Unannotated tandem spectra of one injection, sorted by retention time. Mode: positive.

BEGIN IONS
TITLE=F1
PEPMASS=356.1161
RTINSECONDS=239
140.951 49
149.031 49
158.961 53
180.916 61
191.028 53
193.080 56
214.940 53
248.999 50
255.101 49
255.858 48
285.068 999
287.067 66
297.013 47
297.068 148
298.077 120
309.066 69
312.042 55
313.035 51
321.061 96
323.065 56
329.085 54
339.075 50
END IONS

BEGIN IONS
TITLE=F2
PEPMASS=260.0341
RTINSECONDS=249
155.093 404
160.957 463
178.032 411
181.101 433
192.900 411
192.975 389
196.145 404
210.953 470
214.057 419
216.057 411
219.113 624
236.943 521
237.997 970
238.877 426
239.009 999
241.944 492
245.010 955
245.997 529
252.013 543
253.012 764
254.003 433
255.022 419
END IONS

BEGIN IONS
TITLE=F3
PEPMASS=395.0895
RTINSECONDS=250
118.063 98
130.065 136
131.070 336
132.080 101
135.080 105
136.087 122
146.057 103
147.067 293
148.070 123
160.072 426
161.078 190
162.089 999
163.092 151
167.074 97
199.953 94
199.996 94
207.972 150
209.116 103
228.988 112
259.898 100
278.007 87
393.210 114
END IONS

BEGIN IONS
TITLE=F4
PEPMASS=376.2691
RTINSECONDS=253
116.056 185
125.092 161
150.024 146
156.100 158
161.128 155
179.113 152
180.135 149
197.026 170
201.095 191
204.137 155
215.062 170
220.144 182
222.157 237
222.890 167
262.193 185
276.872 167
294.907 197
313.207 188
316.196 158
318.005 155
358.244 999
359.260 149
END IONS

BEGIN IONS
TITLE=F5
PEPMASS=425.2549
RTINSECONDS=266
123.041 177
191.083 458
197.002 206
200.033 159
241.095 209
244.106 177
248.112 185
258.088 182
260.107 177
268.125 200
279.146 177
283.141 999
284.089 182
284.148 307
303.191 156
311.172 153
312.179 295
327.182 159
330.918 171
341.183 434
363.188 180
407.217 168
END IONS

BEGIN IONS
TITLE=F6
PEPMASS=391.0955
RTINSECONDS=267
101.953 115
121.064 284
131.068 140
143.071 580
147.068 156
149.022 136
151.089 113
162.088 263
171.089 121
218.012 117
218.094 115
221.989 526
222.991 294
223.988 999
249.107 130
270.250 111
275.130 117
277.134 117
310.123 150
333.268 129
371.173 121
389.201 127
END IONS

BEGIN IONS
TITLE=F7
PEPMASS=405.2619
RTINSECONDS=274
156.051 35
213.113 41
214.119 999
214.211 31
214.911 37
215.123 298
222.932 35
231.109 39
232.126 112
END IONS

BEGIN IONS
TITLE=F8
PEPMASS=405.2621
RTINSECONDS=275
111.045 32
214.119 999
215.121 209
232.129 109
END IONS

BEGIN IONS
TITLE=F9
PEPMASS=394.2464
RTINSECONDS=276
111.043 157
116.986 110
135.002 134
136.070 129
140.140 134
147.046 170
188.915 110
201.101 147
204.138 129
208.109 108
209.052 110
214.114 999
215.121 152
217.190 110
252.191 108
303.191 134
322.036 147
330.143 115
338.019 120
339.986 124
343.991 136
388.008 150
END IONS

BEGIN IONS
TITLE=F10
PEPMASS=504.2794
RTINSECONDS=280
158.053 645
165.088 759
188.044 557
199.003 645
211.149 594
303.010 632
309.184 607
311.308 519
333.151 557
363.081 607
385.960 683
390.348 645
412.193 607
435.259 519
436.227 594
443.234 645
447.154 797
464.453 734
486.280 847
488.297 999
502.348 620
502.478 569
END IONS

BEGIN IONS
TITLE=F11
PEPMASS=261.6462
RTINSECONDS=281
107.083 878
120.069 923
123.115 999
133.097 726
142.986 863
146.995 787
149.966 833
152.005 696
161.093 757
185.129 666
191.011 666
200.091 817
203.104 742
209.098 833
218.111 742
221.108 802
222.139 893
231.069 954
239.202 817
244.132 984
248.092 802
253.130 696
END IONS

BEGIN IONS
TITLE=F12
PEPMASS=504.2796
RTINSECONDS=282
91.070 769
131.086 877
185.097 783
195.028 756
217.078 743
304.905 756
320.135 702
321.011 729
326.263 648
344.844 864
352.798 756
359.121 904
363.324 999
375.186 634
390.328 662
394.203 823
415.290 634
441.079 702
442.070 743
474.158 918
486.242 891
496.274 986
END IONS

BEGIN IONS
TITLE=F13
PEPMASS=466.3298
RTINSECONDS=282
107.087 146
131.082 187
145.098 191
158.080 171
159.113 196
173.126 153
183.119 163
199.142 204
209.131 464
211.142 206
213.162 424
215.174 161
227.143 248
229.158 245
237.166 187
293.220 135
319.240 738
320.239 165
337.252 945
338.255 419
412.284 999
413.287 299
END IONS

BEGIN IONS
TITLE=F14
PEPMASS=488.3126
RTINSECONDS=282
134.095 340
139.060 340
158.971 518
273.101 437
273.893 370
304.210 385
309.156 415
345.398 400
348.041 348
359.144 363
366.033 370
391.438 444
395.167 496
402.908 481
413.270 696
414.269 348
419.918 385
431.289 400
454.273 422
459.974 363
470.284 999
471.298 378
END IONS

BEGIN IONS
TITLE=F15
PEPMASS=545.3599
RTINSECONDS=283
134.095 905
162.914 983
181.085 609
183.066 687
249.002 609
286.098 796
288.885 609
353.969 625
383.758 921
386.472 578
412.249 625
424.129 625
429.949 827
442.497 921
455.664 609
474.258 703
499.267 734
505.042 593
508.860 593
524.279 843
527.332 999
536.125 812
END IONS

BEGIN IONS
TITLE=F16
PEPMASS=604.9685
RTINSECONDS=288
180.063 120
214.981 220
216.979 329
243.127 113
244.072 220
261.087 596
270.046 122
287.069 999
288.069 170
366.952 131
415.980 142
432.019 931
433.030 220
434.021 676
435.020 150
436.018 133
437.014 113
460.000 190
495.233 126
520.237 129
523.058 137
547.326 120
END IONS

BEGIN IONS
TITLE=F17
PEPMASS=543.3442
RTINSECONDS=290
107.969 490
210.907 462
233.195 472
237.111 500
261.946 555
303.157 518
320.883 592
321.162 435
326.922 555
345.199 694
386.469 500
395.487 592
399.986 620
403.848 481
413.014 546
418.105 500
423.110 462
424.474 500
435.181 490
445.480 537
501.364 527
527.336 999
END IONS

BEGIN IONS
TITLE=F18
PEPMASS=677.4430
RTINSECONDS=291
173.079 943
174.933 731
269.116 774
351.208 492
373.897 591
397.867 689
402.769 999
429.223 591
433.232 521
435.184 507
441.883 774
447.119 619
501.270 492
524.230 549
538.853 577
550.016 507
564.983 521
565.763 492
565.863 647
619.431 703
634.143 647
660.073 760
END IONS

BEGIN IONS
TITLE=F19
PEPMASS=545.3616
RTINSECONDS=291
144.047 504
183.905 432
222.172 540
226.105 459
245.024 369
246.919 441
259.016 369
276.082 432
297.133 432
299.150 621
301.081 432
305.145 477
316.920 405
361.895 477
383.174 414
407.180 594
408.983 468
451.490 477
461.204 405
488.801 486
529.355 396
543.325 999
END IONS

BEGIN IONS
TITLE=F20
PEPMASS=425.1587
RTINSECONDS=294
107.088 74
121.020 93
123.007 106
131.089 116
159.041 95
179.151 118
221.144 74
224.065 999
225.069 496
227.118 81
239.951 83
242.078 193
243.086 93
262.923 77
291.089 97
295.195 84
297.078 77
310.930 91
311.165 76
340.883 106
341.107 114
423.200 98
END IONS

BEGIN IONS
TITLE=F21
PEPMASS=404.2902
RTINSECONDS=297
101.948 775
107.084 762
115.051 736
132.998 775
136.975 683
160.992 736
185.043 749
190.041 683
201.024 762
207.091 854
215.980 591
223.071 972
247.059 591
253.143 710
254.097 723
277.141 604
312.000 999
318.922 894
344.265 920
347.265 644
359.238 775
391.828 697
END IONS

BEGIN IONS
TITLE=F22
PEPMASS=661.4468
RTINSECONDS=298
194.085 677
227.067 950
251.178 886
271.190 999
283.130 741
288.926 886
311.133 709
318.940 821
359.111 789
367.879 660
377.237 725
384.106 644
387.056 886
469.193 805
485.047 741
491.816 644
500.803 677
512.143 693
530.831 821
534.418 902
537.260 757
592.865 677
END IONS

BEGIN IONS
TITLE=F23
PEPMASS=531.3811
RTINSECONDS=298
164.100 749
226.947 794
230.894 720
233.925 838
235.090 720
263.129 808
283.066 999
286.940 705
305.062 617
315.968 632
322.157 764
324.892 617
341.195 632
361.691 764
392.238 940
432.086 882
432.243 749
449.247 749
467.354 823
499.147 838
505.204 632
513.337 661
END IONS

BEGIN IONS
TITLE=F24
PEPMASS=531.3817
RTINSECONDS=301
107.961 212
176.067 259
191.067 310
194.115 259
216.911 212
229.008 300
258.920 274
278.176 259
289.078 347
290.892 290
298.321 223
305.177 321
307.158 305
332.938 295
337.196 357
339.202 269
366.160 269
383.120 217
403.180 310
464.832 254
529.298 254
529.350 999
END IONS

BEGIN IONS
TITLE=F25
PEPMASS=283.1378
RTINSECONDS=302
88.049 226
105.069 279
115.057 365
116.059 332
125.017 209
128.057 687
129.065 269
131.045 206
141.069 999
143.086 232
152.058 309
153.069 355
155.086 212
165.069 478
167.082 405
169.099 388
178.078 289
179.081 239
181.057 315
192.089 382
221.043 249
238.956 212
END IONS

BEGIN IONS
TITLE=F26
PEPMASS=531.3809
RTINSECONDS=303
158.054 999
164.922 823
182.112 808
217.950 779
226.937 955
262.922 779
305.173 735
311.874 823
321.033 705
321.133 705
326.918 735
349.089 940
366.902 735
379.168 735
381.189 749
399.201 720
402.996 735
417.219 837
453.318 735
465.217 940
493.206 720
513.361 823
END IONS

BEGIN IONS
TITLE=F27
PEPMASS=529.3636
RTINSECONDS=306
107.967 863
123.078 712
124.991 848
126.054 848
177.082 802
190.135 999
199.057 742
263.160 712
292.144 681
302.049 863
345.214 742
352.126 893
354.659 787
355.203 727
361.990 908
367.246 893
374.871 712
377.191 712
409.141 651
418.867 666
484.350 696
526.269 802
END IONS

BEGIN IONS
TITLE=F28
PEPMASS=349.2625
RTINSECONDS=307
100.113 999
109.066 302
119.093 285
131.084 385
146.115 631
147.078 311
167.001 320
173.131 280
182.088 267
187.145 276
188.153 276
189.161 280
207.094 390
215.983 289
219.088 267
267.925 311
289.149 539
293.139 298
305.166 285
313.105 285
347.178 346
347.212 280
END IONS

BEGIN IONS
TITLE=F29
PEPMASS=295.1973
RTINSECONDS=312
109.066 150
109.102 141
111.045 155
119.086 120
125.058 123
125.120 160
131.086 123
135.079 143
137.058 999
138.060 113
139.105 139
140.916 213
147.114 134
161.094 153
167.105 132
189.124 132
190.951 136
195.983 155
198.123 125
231.179 113
239.101 136
293.187 123
END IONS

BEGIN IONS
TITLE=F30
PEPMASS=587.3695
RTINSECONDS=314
175.950 424
243.131 433
271.023 433
294.043 391
303.205 441
314.834 674
319.192 500
322.905 458
336.225 424
414.117 682
414.142 840
415.129 558
428.746 449
440.374 416
446.838 433
466.176 391
471.304 424
483.230 374
516.228 441
527.332 999
529.344 366
541.254 374
END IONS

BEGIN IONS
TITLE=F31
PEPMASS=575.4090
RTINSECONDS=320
114.090 314
116.069 335
121.105 294
127.075 309
198.989 329
224.073 371
225.900 283
226.946 298
238.906 263
250.089 283
277.169 561
278.181 294
305.123 294
312.144 278
334.215 340
353.148 263
424.193 257
434.789 283
484.172 278
513.353 633
515.369 999
572.360 283
END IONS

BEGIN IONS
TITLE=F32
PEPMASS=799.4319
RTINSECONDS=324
107.963 316
149.133 316
200.954 367
281.174 335
329.099 425
430.106 341
433.037 419
464.999 341
475.317 303
486.968 354
510.909 322
523.050 283
527.100 490
527.164 999
528.151 283
529.155 367
531.188 303
532.349 412
538.261 309
599.790 296
683.745 283
688.823 341
END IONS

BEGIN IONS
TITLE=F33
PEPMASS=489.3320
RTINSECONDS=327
109.100 202
133.099 215
150.066 301
151.074 264
173.090 235
178.119 223
221.138 277
245.165 244
273.176 211
274.207 211
286.125 285
301.174 231
304.840 277
347.151 202
355.143 227
398.884 293
417.817 215
425.061 244
431.246 281
459.310 999
460.305 388
469.732 239
END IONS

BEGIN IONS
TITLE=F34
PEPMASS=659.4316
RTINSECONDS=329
158.961 718
220.930 999
222.044 796
242.919 640
244.087 843
253.105 812
277.164 687
335.090 640
389.259 812
427.892 734
449.128 703
458.783 671
472.980 906
482.052 843
510.239 640
511.787 906
547.815 781
568.308 656
615.241 671
617.202 640
622.290 749
657.409 687
END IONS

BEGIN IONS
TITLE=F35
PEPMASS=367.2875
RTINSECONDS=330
116.110 50
123.118 53
156.170 56
166.156 71
180.175 54
187.114 53
189.044 63
197.198 857
198.202 332
201.010 61
209.084 68
227.285 55
229.177 56
252.181 90
272.873 51
281.257 999
282.258 193
283.218 80
283.264 59
321.133 60
322.350 59
335.265 70
END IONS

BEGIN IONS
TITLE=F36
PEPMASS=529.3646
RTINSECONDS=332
123.080 451
135.122 548
146.058 483
161.136 572
173.078 814
175.143 435
187.073 532
194.151 483
222.121 999
231.142 411
256.909 403
305.193 540
311.231 411
327.155 854
341.117 451
393.950 427
434.346 419
449.457 411
509.344 411
527.259 459
527.327 596
527.333 709
END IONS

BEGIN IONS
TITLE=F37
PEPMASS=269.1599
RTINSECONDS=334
105.071 365
115.054 453
117.070 459
128.060 706
129.069 937
130.075 324
131.087 363
141.068 921
142.075 556
143.084 427
153.068 451
154.073 384
155.084 574
165.067 999
166.074 447
167.082 658
171.078 283
178.075 743
179.084 291
180.092 283
181.102 287
235.149 287
END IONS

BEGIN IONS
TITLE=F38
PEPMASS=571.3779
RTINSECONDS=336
97.029 712
133.085 643
158.966 616
177.121 930
196.075 629
215.004 712
220.928 657
265.124 657
297.157 725
323.086 958
332.251 739
340.291 835
365.075 999
366.876 766
369.059 657
416.983 835
428.053 753
512.354 712
513.361 643
523.275 602
528.178 739
568.289 766
END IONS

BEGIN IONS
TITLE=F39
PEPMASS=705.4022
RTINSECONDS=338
158.958 608
179.108 536
194.126 400
202.945 545
207.022 381
226.946 472
307.056 472
321.050 400
349.081 481
355.108 481
366.132 436
372.189 500
492.314 518
528.329 391
550.352 500
563.058 436
627.708 418
637.361 999
638.355 454
647.265 581
658.564 400
671.420 581
END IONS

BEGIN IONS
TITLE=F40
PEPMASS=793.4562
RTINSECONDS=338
133.090 686
197.096 760
226.952 805
229.086 775
262.935 671
269.148 656
325.100 596
336.925 566
357.193 641
429.086 760
448.256 686
460.311 850
485.747 656
489.835 760
529.304 715
588.814 611
637.328 566
637.364 566
710.956 850
732.131 626
758.349 999
789.351 924
END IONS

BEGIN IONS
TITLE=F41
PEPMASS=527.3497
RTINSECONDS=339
107.965 559
147.077 607
149.058 654
155.060 654
201.007 642
208.141 618
223.991 571
247.137 654
254.011 559
267.121 535
300.128 559
301.070 690
311.161 797
331.138 666
347.194 618
380.226 559
437.195 654
438.217 714
488.998 607
509.320 571
510.315 666
525.316 999
END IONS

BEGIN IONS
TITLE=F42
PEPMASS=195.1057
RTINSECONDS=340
95.050 219
96.055 141
110.999 90
121.027 999
122.029 90
123.080 95
125.111 72
134.937 66
139.039 73
141.062 97
149.057 99
149.082 116
150.061 84
171.032 73
178.058 112
END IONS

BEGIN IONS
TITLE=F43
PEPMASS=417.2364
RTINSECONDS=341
111.005 999
112.008 187
119.084 217
120.085 177
125.026 177
129.986 197
158.961 228
169.047 190
200.880 190
201.157 163
223.051 166
233.143 170
258.910 166
269.079 190
297.180 377
315.192 183
333.289 173
358.202 170
361.153 170
399.280 190
413.163 224
415.225 197
END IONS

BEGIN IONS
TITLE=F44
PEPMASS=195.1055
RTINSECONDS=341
95.050 131
97.990 124
105.073 218
121.028 999
122.031 169
123.980 159
130.072 169
141.065 183
160.087 294
END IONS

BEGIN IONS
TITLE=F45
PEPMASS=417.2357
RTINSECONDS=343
107.965 649
111.004 999
111.039 456
119.088 438
130.122 473
149.021 482
172.067 500
173.126 438
203.141 526
226.997 666
232.023 447
252.064 491
253.190 438
257.072 491
290.118 473
298.190 535
301.022 578
303.163 447
306.359 491
325.132 657
337.931 543
359.321 429
END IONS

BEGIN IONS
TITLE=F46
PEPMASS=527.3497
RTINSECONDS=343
103.981 485
136.917 355
173.019 471
175.114 449
185.132 478
219.171 391
277.187 391
289.091 434
294.172 420
306.140 384
311.898 441
313.204 412
321.810 391
324.899 369
335.221 398
356.185 398
358.925 376
418.218 731
467.314 376
508.294 384
509.325 999
525.316 492
END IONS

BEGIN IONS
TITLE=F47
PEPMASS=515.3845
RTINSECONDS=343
156.061 53
173.082 69
195.101 60
196.103 66
203.175 57
215.103 78
221.004 66
235.034 53
302.242 56
340.115 59
345.242 83
347.247 69
353.168 57
354.880 58
379.229 54
386.206 58
399.038 54
411.187 78
414.179 59
419.294 78
513.352 999
513.733 65
END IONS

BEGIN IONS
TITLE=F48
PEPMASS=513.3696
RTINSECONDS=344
175.114 295
177.166 333
210.103 377
219.132 301
228.147 389
260.192 301
261.945 358
274.203 352
282.109 339
290.185 383
328.070 345
329.861 446
345.237 697
346.238 358
347.302 364
349.215 333
411.292 383
427.237 408
427.336 345
447.139 408
492.349 301
511.332 999
END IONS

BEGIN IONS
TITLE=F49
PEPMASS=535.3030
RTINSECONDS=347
99.041 428
177.164 414
185.040 371
223.099 492
225.154 385
299.161 357
307.141 378
324.154 343
331.125 371
335.000 364
337.869 336
357.231 385
365.041 393
380.262 664
434.804 407
435.260 385
443.282 464
450.256 428
452.218 450
532.233 928
533.186 492
533.246 999
END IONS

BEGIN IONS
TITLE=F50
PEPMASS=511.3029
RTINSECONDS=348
91.056 264
109.097 289
121.099 522
149.092 314
173.129 264
199.088 314
203.046 269
203.181 365
219.162 289
236.006 269
248.168 350
251.181 284
259.220 365
261.212 304
283.214 330
319.054 289
328.226 345
345.242 999
358.229 350
401.895 375
429.296 629
453.304 968
END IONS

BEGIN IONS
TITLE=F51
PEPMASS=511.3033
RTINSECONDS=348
95.080 549
131.039 524
133.099 608
140.987 533
185.052 466
203.044 599
241.198 516
262.223 508
263.226 500
269.064 475
269.191 533
271.203 541
284.200 483
318.947 483
321.151 583
342.012 524
344.837 466
379.185 500
381.190 475
392.199 491
405.262 491
453.299 999
END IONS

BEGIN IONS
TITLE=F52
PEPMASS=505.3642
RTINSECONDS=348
107.049 215
159.114 222
185.135 258
187.033 242
193.888 187
200.949 234
209.130 195
217.190 180
230.100 207
249.745 207
263.129 180
289.136 222
291.028 191
298.872 195
332.887 187
415.003 215
449.286 199
475.342 999
476.333 250
477.359 195
503.296 187
503.354 180
END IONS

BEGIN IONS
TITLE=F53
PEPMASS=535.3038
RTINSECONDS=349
109.104 752
121.101 696
143.105 662
148.117 662
156.059 707
182.094 741
194.937 685
225.188 729
237.151 595
246.044 685
275.193 617
309.066 629
449.234 640
450.217 976
451.499 606
474.173 583
493.337 629
511.347 583
532.242 999
532.306 583
532.428 685
533.251 640
END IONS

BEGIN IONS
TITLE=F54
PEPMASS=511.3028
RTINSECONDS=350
97.068 896
107.965 734
117.070 720
128.064 764
133.097 896
134.063 779
153.087 823
185.089 910
189.126 999
228.972 764
236.927 779
241.971 808
259.121 969
262.215 734
335.998 867
383.298 896
397.188 779
423.277 734
428.238 720
435.135 749
451.185 823
491.233 734
END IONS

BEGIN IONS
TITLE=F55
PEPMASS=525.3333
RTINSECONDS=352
107.967 871
120.974 713
135.118 999
155.105 642
199.074 728
215.109 942
217.081 827
226.946 842
262.990 942
285.112 671
288.916 685
290.212 713
298.283 628
324.884 699
330.895 956
379.202 842
393.132 785
406.214 642
455.192 656
457.297 956
459.295 813
465.290 699
END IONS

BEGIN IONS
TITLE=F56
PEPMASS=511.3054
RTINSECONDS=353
107.965 879
167.063 879
188.924 760
189.121 850
224.101 775
226.024 999
237.086 731
250.172 909
271.078 909
280.169 895
281.181 686
287.176 805
292.179 924
343.131 939
344.083 820
344.848 671
375.225 850
399.238 895
471.312 716
509.206 969
509.277 954
509.332 969
END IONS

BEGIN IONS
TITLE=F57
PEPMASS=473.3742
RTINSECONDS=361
116.057 176
135.077 220
135.116 260
150.010 195
169.133 220
199.149 296
209.131 193
227.147 315
229.165 176
237.177 223
251.178 335
253.191 251
269.188 999
293.227 193
297.233 201
307.248 271
308.262 218
325.253 190
377.323 279
394.315 176
412.021 187
456.307 187
END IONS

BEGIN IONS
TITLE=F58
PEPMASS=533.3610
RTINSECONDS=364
118.048 942
128.057 842
133.097 956
151.108 870
194.931 928
227.099 728
229.158 742
241.124 728
259.176 999
373.230 785
376.193 928
404.219 742
405.204 699
408.923 770
412.330 756
455.290 699
474.319 913
475.286 756
503.335 856
504.447 813
531.302 799
531.362 742
END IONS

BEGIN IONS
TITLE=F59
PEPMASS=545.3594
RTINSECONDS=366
192.039 151
208.081 180
259.209 192
265.077 164
273.111 199
293.181 183
295.127 290
296.942 173
306.898 154
309.115 161
329.198 183
330.130 151
370.240 167
445.498 167
454.287 173
458.343 167
484.299 205
487.075 154
507.512 167
525.335 180
543.369 337
545.354 999
END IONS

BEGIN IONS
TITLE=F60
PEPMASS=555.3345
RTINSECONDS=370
177.025 50
233.090 223
251.100 43
289.153 999
290.155 141
291.156 43
307.163 114
END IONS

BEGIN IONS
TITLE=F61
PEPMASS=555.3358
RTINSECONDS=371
233.090 270
251.094 45
289.068 32
289.151 999
289.217 47
290.154 159
307.161 120
END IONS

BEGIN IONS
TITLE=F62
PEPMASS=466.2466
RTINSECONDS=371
107.968 35
123.042 43
142.938 41
169.096 41
175.148 35
207.108 34
211.004 38
222.059 39
232.160 34
234.034 39
234.144 999
235.148 144
241.161 36
257.075 34
267.179 40
303.194 43
319.078 34
327.962 39
419.359 34
422.262 37
450.223 41
461.469 50
END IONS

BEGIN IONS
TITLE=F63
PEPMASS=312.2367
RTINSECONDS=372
98.983 999
116.058 148
116.982 153
123.062 142
124.988 114
147.065 158
149.055 137
153.052 158
167.035 132
171.027 135
171.082 114
177.090 129
179.087 135
181.111 166
192.091 158
199.023 119
227.141 132
228.231 158
241.052 119
242.925 122
254.894 199
256.109 160
END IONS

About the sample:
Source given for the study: Scleractinia
Acquired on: maXis
Study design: Scrapings from autonomous reef monitoring structures (ARMS) deployed around Papua New Guinea along a known pH gradient were profiled by LC-MS. The study aims to relate the metabolomes of the reef communities to the pH gradient.
Preparation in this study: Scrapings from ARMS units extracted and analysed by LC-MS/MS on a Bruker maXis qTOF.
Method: maXis qTOF LC-MS
Material: ARMS unit scrapings
Setting: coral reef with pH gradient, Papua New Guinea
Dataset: Papua New Guinea pH gradient ARMS
